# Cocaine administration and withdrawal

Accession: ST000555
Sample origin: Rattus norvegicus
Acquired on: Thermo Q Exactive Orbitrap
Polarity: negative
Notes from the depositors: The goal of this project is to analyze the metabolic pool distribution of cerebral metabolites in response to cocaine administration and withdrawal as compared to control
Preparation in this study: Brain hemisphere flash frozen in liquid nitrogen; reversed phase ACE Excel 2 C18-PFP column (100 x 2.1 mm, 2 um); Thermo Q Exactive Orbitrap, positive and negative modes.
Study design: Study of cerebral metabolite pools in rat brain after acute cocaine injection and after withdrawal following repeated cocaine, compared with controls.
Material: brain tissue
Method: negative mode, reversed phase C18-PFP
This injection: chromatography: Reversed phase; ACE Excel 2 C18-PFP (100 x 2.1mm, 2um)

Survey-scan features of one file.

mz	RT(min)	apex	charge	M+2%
747.5	4.18	6.9e3	-	-
484.4	4.19	5.8e3	-	-
257.2	4.20	8.6e3	-	-
828.7	4.20	6.8e3	-	-
539.1	4.20	6.3e3	-	-
493.3	4.21	1.2e4	1	-
385.1	4.21	1.2e4	1	-
547.5	4.21	8.0e3	-	-
468.3	4.21	1.1e4	-	-
469.3	4.21	6.3e3	-	-
988.6	4.22	6.5e3	1	-
596.3	4.23	8.1e3	-	-
414.3	4.24	3.7e4	1	-
436.3	4.24	7.0e3	-	-
310.2	4.24	6.8e3	-	-
413.3	4.25	1.0e4	-	-
676.7	4.26	1.4e4	1	-
804.0	4.26	1.2e4	-	-
348.2	4.26	6.5e3	-	-
281.2	4.28	3.1e4	1	-
986.9	4.28	2.2e4	-	-
431.2	4.28	1.6e4	1	-
253.1	4.28	7.4e3	-	-
657.5	4.28	5.8e3	-	-
434.1	4.29	1.9e4	1	-
393.3	4.29	8.0e3	-	-
456.2	4.29	6.9e3	-	-
269.2	4.29	5.9e3	-	-
549.4	4.30	3.4e4	1	11
274.2	4.30	6.9e3	1	-
571.4	4.30	6.0e3	1	-
528.4	4.30	5.8e3	-	-
283.2	4.31	1.1e4	-	-
347.2	4.31	1.0e4	-	-
471.4	4.32	1.5e4	1	-
299.2	4.32	8.9e3	1	-
967.9	4.32	5.8e3	1	-
811.2	4.32	8.1e3	1	-
395.3	4.33	1.8e4	1	-
487.3	4.33	1.1e4	-	-
